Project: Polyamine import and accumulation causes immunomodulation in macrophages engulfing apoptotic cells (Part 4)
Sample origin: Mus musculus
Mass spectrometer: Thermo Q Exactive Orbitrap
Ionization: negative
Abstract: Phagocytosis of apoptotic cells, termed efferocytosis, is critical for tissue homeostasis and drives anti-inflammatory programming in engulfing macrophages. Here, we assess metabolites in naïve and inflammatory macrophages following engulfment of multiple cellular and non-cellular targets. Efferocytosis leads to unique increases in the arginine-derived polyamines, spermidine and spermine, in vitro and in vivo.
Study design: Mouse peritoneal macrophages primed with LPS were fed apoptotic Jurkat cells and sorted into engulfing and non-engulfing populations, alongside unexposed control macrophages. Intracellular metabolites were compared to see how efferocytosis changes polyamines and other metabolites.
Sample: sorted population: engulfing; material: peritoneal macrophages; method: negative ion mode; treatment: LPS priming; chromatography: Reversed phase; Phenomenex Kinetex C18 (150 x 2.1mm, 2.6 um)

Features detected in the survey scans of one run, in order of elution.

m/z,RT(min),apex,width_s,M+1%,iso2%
83.026,1.54,1.4e4,5,-,-
195.905,1.54,1.1e4,23,-,-
194.905,1.55,5.7e4,26,-,-
119.945,1.55,1.1e4,31,-,-
196.868,1.55,7.5e3,7,-,-
167.996,1.55,7.0e3,9,-,-
85.984,1.55,6.9e3,5,-,-
98.965,1.55,5.8e3,12,-,-
172.957,1.57,2.9e4,37,-,-
83.026,1.57,1.4e4,14,-,-
137.890,1.57,1.0e4,18,-,-
219.175,1.57,9.5e3,32,-,-
112.022,1.57,5.4e3,5,-,-
135.893,1.57,3.5e4,17,-,-
143.034,1.57,8.6e3,13,-,-
184.076,1.57,8.5e3,13,-,-
164.082,1.57,7.0e3,6,-,-
133.981,1.57,6.9e3,9,-,-
111.027,1.57,6.7e3,4,-,-
159.938,1.57,6.3e3,4,-,-
72.992,1.58,1.5e5,49,-,-
76.968,1.58,1.9e4,33,-,-
132.899,1.58,1.6e4,15,-,-
103.002,1.58,1.3e4,41,-,-
200.968,1.58,1.1e4,13,-,-
127.005,1.58,9.4e3,8,-,-
117.037,1.58,9.3e3,25,-,-
102.026,1.58,7.3e3,19,-,-
115.002,1.58,5.9e3,5,-,-
159.040,1.59,8.3e3,7,-,-
76.011,1.60,9.5e3,31,-,-
173.056,1.60,6.6e3,7,-,-
118.965,1.60,6.6e4,14,-,-
106.013,1.60,2.0e4,41,-,-
96.976,1.60,1.3e4,35,-,-
227.201,1.60,8.3e3,18,-,-
129.065,1.60,7.3e3,4,-,-
224.938,1.60,6.3e3,7,-,-
174.991,1.61,8.3e4,15,-,-
221.957,1.61,2.9e4,18,-,-
132.029,1.61,1.9e4,25,-,-
99.924,1.61,1.7e4,47,-,-
170.081,1.61,1.2e4,33,-,-
134.895,1.61,7.8e3,5,-,-
130.094,1.61,7.5e3,4,-,-
213.149,1.61,6.9e3,5,-,-
116.053,1.62,1.7e4,49,-,-
238.954,1.62,6.8e3,8,-,-
90.018,1.63,5.4e4,47,-,-
132.981,1.63,3.4e4,20,-,-
117.029,1.63,2.1e4,46,-,-
242.979,1.63,1.9e4,21,-,-
256.995,1.63,1.0e4,21,-,-
112.026,1.63,9.2e3,33,-,-
157.024,1.63,8.7e3,13,-,-
193.962,1.63,6.4e3,8,-,-
117.986,1.63,6.3e3,5,-,-
160.976,1.63,1.4e5,15,-,-
146.964,1.63,3.3e4,27,-,-
131.045,1.63,1.6e4,45,-,-
158.125,1.63,9.5e3,38,-,-
178.993,1.63,9.0e3,28,-,-
116.985,1.63,8.1e3,11,-,-
189.966,1.63,8.1e3,6,-,-
131.035,1.63,8.0e3,4,-,-
159.014,1.64,9.6e3,9,-,-
228.964,1.65,2.7e4,16,-,-
177.967,1.65,2.4e4,15,-,-
190.928,1.65,1.2e4,17,-,-
186.953,1.65,1.2e4,16,-,-
176.949,1.65,1.0e4,9,-,-
125.059,1.65,7.4e3,5,-,-
90.932,1.65,6.5e3,4,-,-
106.927,1.65,6.4e3,4,-,-
137.071,1.66,7.2e3,4,-,-
145.024,1.66,6.6e3,5,-,-
73.015,1.67,9.3e4,45,-,-
76.986,1.67,7.6e4,43,-,-
172.993,1.67,3.4e4,9,-,-
89.994,1.67,1.5e4,43,-,-
85.998,1.67,1.4e4,45,-,-
189.979,1.67,1.2e4,10,-,-
135.969,1.67,1.0e4,7,-,-
92.010,1.67,7.9e3,6,-,-
159.938,1.67,7.8e3,5,-,-
112.022,1.67,5.5e3,4,-,-
146.960,1.67,1.1e5,15,-,-
235.973,1.67,6.2e4,19,-,-
178.942,1.67,1.6e4,10,-,-
144.998,1.67,1.1e4,10,-,-
192.958,1.67,8.5e3,8,-,-
220.959,1.68,3.2e4,11,-,-
164.926,1.68,1.7e4,6,-,-
116.932,1.68,1.5e4,22,-,-
160.938,1.68,1.3e4,10,-,-
192.964,1.68,1.1e4,10,-,-
220.995,1.68,1.1e4,10,-,-
136.931,1.68,1.1e4,11,-,-
175.963,1.68,8.4e3,6,-,-
240.981,1.68,5.7e3,3,-,-
174.955,1.69,1.4e5,9,-,-
201.025,1.69,6.4e4,10,12,-
222.955,1.69,1.4e4,10,-,-
114.037,1.69,1.3e4,45,-,-
206.979,1.69,1.1e4,8,-,-
163.951,1.69,1.1e4,11,-,-
90.026,1.69,6.3e3,10,-,-
256.959,1.69,3.7e4,9,-,-
73.039,1.69,3.2e4,54,-,-
242.943,1.69,2.0e4,9,-,-
214.948,1.69,1.9e4,12,-,-
158.977,1.69,1.9e4,7,-,-
207.941,1.69,1.5e4,11,-,-
101.979,1.69,1.0e4,33,-,-
93.995,1.69,9.1e3,27,-,-
197.962,1.69,8.9e3,4,-,-
176.969,1.69,8.0e3,6,-,-
83.995,1.69,6.4e3,3,-,-
270.975,1.70,4.3e4,12,-,-
206.943,1.70,1.6e4,10,-,-
189.974,1.70,1.4e4,8,-,-
158.006,1.70,7.7e3,8,-,-
184.076,1.70,7.1e3,2,-,-
213.185,1.70,7.0e3,4,-,-
284.990,1.71,5.0e4,9,-,-
118.991,1.71,2.8e4,3,-,-
338.962,1.71,1.5e4,5,-,-
127.005,1.71,1.4e4,5,-,-
296.951,1.71,1.3e4,12,-,-
282.936,1.71,1.3e4,9,-,-
324.946,1.71,1.1e4,7,-,-
229.144,1.72,5.4e4,2,-,-
183.102,1.72,4.9e4,2,-,-
299.006,1.72,3.8e4,9,-,-
145.086,1.72,2.1e4,17,-,-
352.977,1.72,1.5e4,4,-,-
366.993,1.72,1.2e4,3,-,-
143.990,1.72,9.4e3,2,-,-
143.070,1.72,1.3e5,23,-,-
159.101,1.72,6.9e4,2,-,-
187.097,1.72,2.6e4,8,-,-
276.991,1.73,1.4e5,4,-,-
157.086,1.73,1.4e5,4,-,-
173.117,1.73,1.3e5,2,-,-
110.999,1.73,8.0e4,2,-,-
220.965,1.73,6.1e4,5,-,-
330.963,1.73,6.0e4,3,-,-
238.989,1.73,4.9e4,4,-,-
305.023,1.73,4.4e4,3,-,-
113.979,1.73,4.0e4,6,-,-
302.969,1.73,3.9e4,4,-,-
131.989,1.73,3.9e4,2,-,-
316.948,1.73,3.9e4,5,-,-
234.981,1.73,3.8e4,5,-,-
187.991,1.73,3.5e4,5,-,-
129.004,1.73,3.3e4,10,-,-
169.086,1.73,3.2e4,3,-,-
358.995,1.73,3.1e4,4,-,-
248.996,1.73,2.7e4,4,-,-
227.128,1.73,2.5e4,2,-,-
373.010,1.73,2.4e4,2,-,-
135.944,1.73,2.3e4,12,-,-
197.042,1.73,1.9e4,10,-,-
316.984,1.73,1.9e4,3,-,-
129.974,1.73,1.8e4,4,-,-
278.950,1.73,1.5e4,2,-,-
398.950,1.73,1.5e4,2,-,-
292.965,1.73,1.4e4,2,-,-
199.169,1.73,1.2e4,13,-,-
142.974,1.74,1.0e5,6,-,-
291.007,1.74,9.3e4,4,-,-
116.971,1.74,9.1e4,9,-,-
104.952,1.74,6.8e4,9,-,-
92.926,1.74,4.6e4,2,-,-
187.133,1.74,4.5e4,3,-,-
288.953,1.74,4.1e4,5,-,-
118.968,1.74,3.7e4,6,-,-
115.989,1.74,2.5e4,61,-,-
178.992,1.74,1.5e4,3,-,-
264.934,1.74,1.4e4,3,-,-
153.945,1.74,1.2e4,19,-,-
230.986,1.74,9.0e4,1,-,-
294.982,1.74,8.9e4,2,-,-
241.573,1.74,6.1e4,2,-,-
196.983,1.74,5.0e4,6,-,-
234.064,1.74,4.2e4,2,-,-
184.915,1.74,3.9e4,9,-,-
239.128,1.74,3.8e4,2,-,-
238.931,1.74,2.4e4,3,-,-
182.056,1.74,1.6e4,4,-,-
144.110,1.74,1.3e4,4,-,-
227.041,1.75,1.4e5,3,-,-
248.960,1.75,1.2e5,5,-,-
128.958,1.75,6.4e4,9,-,-
241.144,1.75,6.1e4,2,-,-
497.167,1.75,5.9e4,2,-,-
249.077,1.75,5.7e4,2,-,-
166.061,1.75,5.0e4,12,-,-
252.073,1.75,4.8e4,2,-,-
213.025,1.75,4.7e4,2,-,-
